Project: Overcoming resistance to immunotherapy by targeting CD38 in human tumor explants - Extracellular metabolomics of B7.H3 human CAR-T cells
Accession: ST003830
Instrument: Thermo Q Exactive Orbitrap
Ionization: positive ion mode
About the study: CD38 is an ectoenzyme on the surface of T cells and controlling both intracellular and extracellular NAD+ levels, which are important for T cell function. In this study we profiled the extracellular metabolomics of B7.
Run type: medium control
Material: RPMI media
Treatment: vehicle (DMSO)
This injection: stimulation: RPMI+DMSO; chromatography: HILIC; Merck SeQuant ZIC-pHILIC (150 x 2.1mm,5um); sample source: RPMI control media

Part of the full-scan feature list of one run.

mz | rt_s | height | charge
165.102 | 133 | 5.0e5 | -
155.093 | 133 | 4.7e5 | -
170.093 | 133 | 4.6e5 | -
234.097 | 133 | 4.1e5 | -
220.119 | 133 | 4.1e5 | -
301.118 | 133 | 4.0e5 | -
310.213 | 133 | 3.9e5 | -
164.093 | 133 | 3.6e5 | -
176.082 | 133 | 3.6e5 | -
98.071 | 135 | 1.4e6 | -
358.207 | 135 | 1.2e6 | -
140.082 | 135 | 1.1e6 | -
194.118 | 135 | 6.3e5 | -
200.146 | 135 | 6.2e5 | -
194.104 | 135 | 5.0e5 | -
167.093 | 135 | 4.3e5 | -
206.045 | 136 | 1.0e6 | -
274.201 | 136 | 7.9e5 | -
178.097 | 136 | 7.4e5 | -
133.076 | 136 | 6.3e5 | -
631.244 | 136 | 4.8e5 | -
271.165 | 136 | 4.8e5 | -
187.145 | 136 | 4.6e5 | -
142.123 | 136 | 4.3e5 | -
136.076 | 137 | 1.1e6 | -
158.154 | 137 | 9.9e5 | -
166.050 | 137 | 9.0e5 | -
162.076 | 137 | 7.7e5 | -
194.085 | 137 | 7.5e5 | -
383.227 | 137 | 5.1e5 | -
296.124 | 137 | 4.8e5 | -
180.066 | 137 | 4.4e5 | -
159.092 | 138 | 1.4e6 | -
274.092 | 138 | 1.3e6 | -
279.098 | 138 | 1.1e6 | -
186.113 | 138 | 6.4e5 | -
175.119 | 138 | 6.1e5 | -
177.112 | 138 | 5.9e5 | -
269.139 | 138 | 5.7e5 | -
133.086 | 138 | 4.9e5 | -
125.108 | 138 | 4.5e5 | -
132.102 | 139 | 2.0e6 | -
149.024 | 139 | 1.0e6 | -
200.056 | 139 | 9.1e5 | -
227.139 | 139 | 8.6e5 | -
139.123 | 139 | 8.0e5 | -
269.113 | 139 | 6.5e5 | -
215.085 | 139 | 5.7e5 | -
257.150 | 139 | 3.9e5 | -
144.139 | 139 | 3.5e5 | -
183.113 | 140 | 1.6e6 | -
234.077 | 140 | 9.9e5 | -
537.153 | 140 | 7.7e5 | -
153.102 | 140 | 6.2e5 | -
258.080 | 140 | 5.3e5 | -
211.046 | 140 | 5.0e5 | -
140.034 | 140 | 3.9e5 | -
283.030 | 141 | 1.1e6 | -
181.097 | 141 | 9.4e5 | -
241.082 | 141 | 9.2e5 | -
169.061 | 141 | 6.3e5 | -
128.107 | 141 | 5.2e5 | -
172.116 | 141 | 5.0e5 | -
270.109 | 141 | 4.7e5 | -
206.093 | 143 | 2.4e6 | 1
193.098 | 143 | 1.5e6 | -
217.105 | 143 | 1.2e6 | -
144.048 | 143 | 1.1e6 | -
138.079 | 143 | 5.9e5 | -
154.050 | 143 | 5.3e5 | -
274.129 | 143 | 5.3e5 | -
146.060 | 143 | 4.3e5 | -
385.133 | 143 | 3.5e5 | -
208.108 | 144 | 8.2e5 | -
173.129 | 144 | 4.7e5 | -
168.078 | 144 | 3.6e5 | -
117.102 | 144 | 3.5e5 | -
73.076 | 145 | 2.2e6 | -
98.071 | 145 | 1.7e6 | -
137.082 | 145 | 1.6e6 | -
142.061 | 145 | 8.9e5 | -
199.072 | 145 | 7.5e5 | -
302.124 | 145 | 4.5e5 | -
123.092 | 145 | 3.9e5 | -
179.082 | 145 | 3.8e5 | -
267.145 | 146 | 3.3e6 | 1
121.076 | 146 | 1.8e6 | -
384.129 | 146 | 1.6e6 | -
139.087 | 146 | 1.1e6 | -
200.201 | 146 | 6.5e5 | -
177.103 | 146 | 5.8e5 | -
196.097 | 146 | 5.8e5 | -
85.040 | 146 | 5.6e5 | -
156.102 | 146 | 3.8e5 | -
167.088 | 146 | 3.5e5 | -
201.076 | 147 | 7.0e5 | -
168.079 | 147 | 5.9e5 | -
171.065 | 147 | 4.2e5 | -
214.108 | 148 | 8.9e5 | -
160.076 | 148 | 5.6e5 | -
271.056 | 148 | 5.1e5 | -
142.050 | 148 | 4.9e5 | -
203.103 | 148 | 4.5e5 | -
124.076 | 150 | 1.1e6 | -
136.063 | 150 | 1.1e6 | -
236.103 | 150 | 5.5e5 | -
173.137 | 150 | 5.2e5 | -
120.068 | 150 | 4.7e5 | -
238.119 | 150 | 3.6e5 | -
222.053 | 151 | 2.5e6 | 1
264.108 | 151 | 1.0e6 | -
300.108 | 151 | 7.9e5 | -
220.082 | 151 | 6.0e5 | -
198.053 | 152 | 2.7e6 | -
304.139 | 152 | 6.3e5 | -
285.108 | 152 | 5.9e5 | -
138.092 | 153 | 8.3e5 | -
172.097 | 153 | 6.7e5 | -
247.108 | 153 | 4.6e5 | -
140.082 | 154 | 2.9e6 | -
98.071 | 154 | 2.5e6 | -
122.071 | 154 | 2.2e6 | -
110.072 | 154 | 2.0e6 | -
138.066 | 154 | 1.8e6 | -
136.087 | 154 | 1.8e6 | -
125.082 | 154 | 1.7e6 | -
156.077 | 154 | 1.6e6 | -
101.071 | 154 | 1.5e6 | -
179.093 | 154 | 1.5e6 | -
163.098 | 154 | 1.3e6 | -
193.109 | 154 | 1.3e6 | -
149.082 | 154 | 1.3e6 | -
97.076 | 154 | 1.1e6 | -
175.098 | 154 | 1.1e6 | -
170.093 | 154 | 1.0e6 | -
123.067 | 154 | 1.0e6 | -
155.093 | 154 | 1.0e6 | -
117.066 | 154 | 9.5e5 | -
167.093 | 154 | 9.1e5 | -
220.120 | 154 | 8.5e5 | -
128.082 | 154 | 8.5e5 | -
191.093 | 154 | 8.4e5 | -
165.077 | 154 | 8.3e5 | -
164.093 | 154 | 8.2e5 | -
114.066 | 154 | 8.0e5 | -
145.097 | 154 | 7.8e5 | -
205.109 | 154 | 7.7e5 | -
169.109 | 154 | 7.6e5 | -
218.103 | 154 | 7.4e5 | -
194.104 | 154 | 7.1e5 | -
109.076 | 154 | 7.1e5 | -
141.077 | 154 | 6.9e5 | -
232.119 | 154 | 6.6e5 | -
150.103 | 154 | 6.5e5 | -
176.093 | 154 | 6.4e5 | -
178.109 | 154 | 6.2e5 | -
217.120 | 154 | 6.0e5 | -
153.077 | 154 | 5.7e5 | -
150.066 | 154 | 5.5e5 | -
126.103 | 154 | 5.5e5 | -
209.104 | 154 | 5.3e5 | -
189.114 | 154 | 4.9e5 | -
134.072 | 154 | 4.8e5 | -
142.098 | 154 | 4.5e5 | -
103.087 | 154 | 4.1e5 | -
180.114 | 154 | 3.9e5 | -
156.139 | 155 | 8.3e5 | -
194.093 | 155 | 7.0e5 | -
110.060 | 155 | 5.1e5 | -
157.072 | 155 | 4.4e5 | -
175.087 | 156 | 6.2e5 | -
243.107 | 156 | 4.4e5 | -
182.082 | 156 | 3.8e5 | -
113.035 | 159 | 4.6e5 | -
271.043 | 159 | 3.5e5 | -
127.050 | 160 | 1.9e6 | -
197.092 | 160 | 1.8e6 | -
169.076 | 160 | 5.6e5 | -
116.017 | 161 | 1.2e6 | -
228.087 | 161 | 9.2e5 | -
147.056 | 161 | 8.3e5 | -
188.128 | 161 | 5.7e5 | -
168.123 | 162 | 3.0e6 | 1
183.077 | 162 | 2.6e6 | 1
130.087 | 162 | 1.2e6 | -
89.060 | 162 | 1.1e6 | -
139.050 | 162 | 6.0e5 | -
230.066 | 162 | 3.6e5 | -
100.076 | 163 | 2.2e6 | -
104.107 | 163 | 1.9e6 | -
251.103 | 163 | 1.6e6 | -
228.196 | 163 | 1.4e6 | 1
76.039 | 163 | 1.4e6 | -
323.106 | 163 | 9.9e5 | -
153.066 | 163 | 9.9e5 | -
256.082 | 163 | 9.8e5 | -
95.061 | 163 | 9.4e5 | -
208.097 | 163 | 7.8e5 | -
86.097 | 163 | 7.1e5 | -
182.045 | 163 | 7.1e5 | -
198.076 | 163 | 5.9e5 | -
112.112 | 163 | 5.3e5 | -
266.114 | 165 | 1.4e6 | 1
260.186 | 165 | 1.2e6 | 1
157.170 | 165 | 8.3e5 | -
146.045 | 165 | 7.1e5 | -
258.080 | 165 | 5.1e5 | -
158.081 | 165 | 4.9e5 | -
109.101 | 166 | 5.8e5 | -
238.071 | 166 | 3.5e5 | -
181.109 | 167 | 1.8e6 | -
202.108 | 167 | 8.5e5 | -
123.067 | 167 | 7.1e5 | -
131.082 | 167 | 6.8e5 | -
175.098 | 167 | 5.9e5 | -
206.103 | 167 | 5.8e5 | -
283.093 | 167 | 4.8e5 | -
210.076 | 167 | 4.1e5 | -
161.082 | 167 | 3.6e5 | -
214.071 | 168 | 3.3e6 | 1
156.066 | 168 | 2.6e6 | -
170.045 | 168 | 2.2e6 | -
187.060 | 168 | 1.3e6 | -
161.071 | 168 | 9.9e5 | -
250.092 | 168 | 4.5e5 | -
188.056 | 169 | 1.6e6 | -
273.108 | 169 | 8.7e5 | -
228.048 | 169 | 6.9e5 | -
157.050 | 169 | 4.1e5 | -
169.097 | 170 | 3.3e6 | 1
262.092 | 170 | 3.5e5 | -
190.098 | 172 | 2.6e6 | 1
138.055 | 172 | 1.8e6 | -
206.066 | 172 | 1.0e6 | -
280.102 | 172 | 4.8e5 | -
172.061 | 172 | 4.7e5 | -
279.091 | 173 | 7.8e5 | -
244.082 | 173 | 6.5e5 | -
143.045 | 173 | 5.6e5 | -
162.103 | 173 | 4.8e5 | -
262.129 | 173 | 4.5e5 | -
235.108 | 173 | 3.9e5 | -
110.071 | 174 | 3.1e6 | -
157.061 | 174 | 3.0e6 | -
158.118 | 174 | 2.9e6 | 1
98.071 | 174 | 2.7e6 | -
137.082 | 174 | 2.2e6 | -
288.087 | 174 | 2.1e6 | 1
195.077 | 174 | 2.1e6 | 1
101.071 | 174 | 2.0e6 | -
232.082 | 174 | 1.8e6 | 1
97.076 | 174 | 1.7e6 | -
182.093 | 174 | 1.2e6 | -
268.129 | 174 | 1.2e6 | -
152.082 | 174 | 1.1e6 | -
163.098 | 174 | 1.1e6 | -
117.066 | 174 | 9.8e5 | -
179.093 | 174 | 8.5e5 | -
158.093 | 174 | 8.4e5 | -
193.109 | 174 | 7.9e5 | -
148.087 | 174 | 7.8e5 | -
102.091 | 174 | 7.7e5 | -
145.097 | 174 | 7.2e5 | -
168.113 | 174 | 6.9e5 | -
155.091 | 174 | 6.6e5 | -
115.087 | 174 | 6.1e5 | -
168.139 | 174 | 5.8e5 | -
150.103 | 174 | 5.6e5 | -
89.071 | 174 | 5.4e5 | -
138.103 | 174 | 5.3e5 | -
144.113 | 174 | 5.2e5 | -
220.120 | 174 | 5.1e5 | -
208.120 | 174 | 4.8e5 | -
217.071 | 174 | 3.5e5 | -
142.061 | 174 | 3.4e5 | -
211.119 | 174 | 3.4e5 | -
225.087 | 175 | 1.5e6 | -
118.065 | 175 | 1.4e6 | -
81.017 | 175 | 8.4e5 | -
252.108 | 175 | 4.7e5 | -
84.064 | 175 | 3.8e5 | -
84.045 | 175 | 3.7e5 | -
254.064 | 175 | 3.6e5 | -
227.067 | 176 | 2.1e6 | -
128.051 | 176 | 1.3e6 | -
297.154 | 176 | 5.7e5 | -
289.118 | 176 | 5.1e5 | -
277.064 | 176 | 4.3e5 | -
272.186 | 176 | 4.2e5 | -
127.055 | 176 | 3.5e5 | -
226.108 | 177 | 1.8e6 | -
74.060 | 177 | 1.2e6 | -
201.124 | 177 | 8.7e5 | -
157.035 | 177 | 4.4e5 | -
268.108 | 177 | 4.3e5 | -
244.118 | 179 | 4.1e5 | -
146.060 | 180 | 3.3e6 | 1
228.269 | 180 | 2.2e6 | -
123.050 | 180 | 1.8e6 | -
314.181 | 180 | 1.3e6 | -
207.124 | 180 | 9.0e5 | -
237.135 | 180 | 7.2e5 | -
244.095 | 180 | 6.8e5 | -
203.082 | 180 | 6.4e5 | -
120.048 | 180 | 5.8e5 | -
107.061 | 180 | 4.9e5 | -
189.114 | 180 | 4.1e5 | -
331.140 | 180 | 3.4e5 | -
180.066 | 181 | 2.3e6 | 1
123.092 | 181 | 1.9e6 | -
123.019 | 181 | 1.7e6 | -
180.077 | 181 | 4.4e5 | -
175.059 | 181 | 4.1e5 | -
80.021 | 181 | 3.9e5 | -
235.119 | 182 | 5.4e5 | -
224.030 | 182 | 4.3e5 | -
119.061 | 183 | 2.5e6 | -
242.223 | 183 | 8.2e5 | -
80.050 | 183 | 6.0e5 | -
438.206 | 183 | 3.7e5 | -
174.055 | 184 | 2.9e6 | -
220.108 | 184 | 2.1e6 | -
105.034 | 184 | 1.7e6 | -
141.102 | 184 | 1.6e6 | -
164.082 | 184 | 1.5e6 | -
139.098 | 184 | 9.2e5 | -
207.088 | 184 | 8.2e5 | -
162.059 | 184 | 7.2e5 | -
213.124 | 184 | 5.0e5 | -
283.123 | 184 | 4.4e5 | -
435.151 | 184 | 4.2e5 | -
130.098 | 184 | 4.2e5 | -
226.155 | 184 | 4.0e5 | -
229.272 | 184 | 3.5e5 | -
97.040 | 185 | 3.3e6 | -
123.020 | 185 | 1.3e6 | -
168.090 | 185 | 9.1e5 | -
282.120 | 185 | 6.8e5 | -
74.097 | 185 | 4.9e5 | -
392.288 | 185 | 4.5e5 | -
166.087 | 185 | 4.2e5 | -
315.112 | 185 | 4.0e5 | -
181.061 | 185 | 3.6e5 | -
141.066 | 187 | 3.1e6 | 1
150.059 | 187 | 9.1e5 | -
176.118 | 187 | 8.3e5 | -
123.047 | 187 | 6.3e5 | -
256.093 | 187 | 3.4e5 | -
288.108 | 188 | 7.9e5 | -
228.098 | 188 | 7.3e5 | -
199.108 | 188 | 5.9e5 | -
213.087 | 189 | 2.3e6 | -
276.144 | 189 | 5.3e5 | -
179.074 | 189 | 4.1e5 | -
377.045 | 189 | 3.7e5 | -
200.056 | 190 | 3.2e6 | 1
264.108 | 190 | 1.5e6 | -
247.108 | 190 | 9.6e5 | -
208.108 | 190 | 7.6e5 | -
322.140 | 190 | 6.8e5 | -
132.066 | 190 | 5.0e5 | -
338.098 | 190 | 3.7e5 | -
261.022 | 190 | 3.4e5 | -
174.076 | 191 | 9.8e5 | -
238.108 | 191 | 8.7e5 | -
205.097 | 191 | 8.0e5 | -
235.913 | 191 | 5.8e5 | -
233.915 | 191 | 5.2e5 | -
209.092 | 191 | 3.7e5 | -
160.061 | 192 | 2.3e6 | -
330.166 | 192 | 1.0e6 | 1
296.060 | 192 | 9.7e5 | -
355.087 | 192 | 8.8e5 | 1
218.083 | 192 | 5.6e5 | -
218.066 | 192 | 5.4e5 | -
168.066 | 194 | 1.8e6 | 1
246.097 | 194 | 1.2e6 | -
248.113 | 194 | 7.9e5 | -
253.082 | 194 | 7.8e5 | -
230.103 | 194 | 7.6e5 | -
150.055 | 194 | 5.7e5 | -
245.113 | 195 | 3.3e6 | 1
156.066 | 195 | 2.8e6 | 1
313.103 | 195 | 1.7e6 | 1
235.060 | 195 | 1.1e6 | -
234.097 | 195 | 1.1e6 | -
399.028 | 195 | 9.9e5 | 1
297.108 | 195 | 9.1e5 | -
216.051 | 195 | 8.9e5 | -
279.098 | 195 | 7.5e5 | -
319.129 | 195 | 4.8e5 | -
203.139 | 195 | 4.3e5 | -
146.081 | 195 | 3.5e5 | -
266.139 | 196 | 1.2e6 | -
216.087 | 196 | 9.6e5 | -
528.202 | 196 | 8.1e5 | 1
302.124 | 196 | 7.0e5 | -
272.113 | 196 | 5.0e5 | -
228.123 | 196 | 4.0e5 | -
284.113 | 196 | 3.5e5 | -
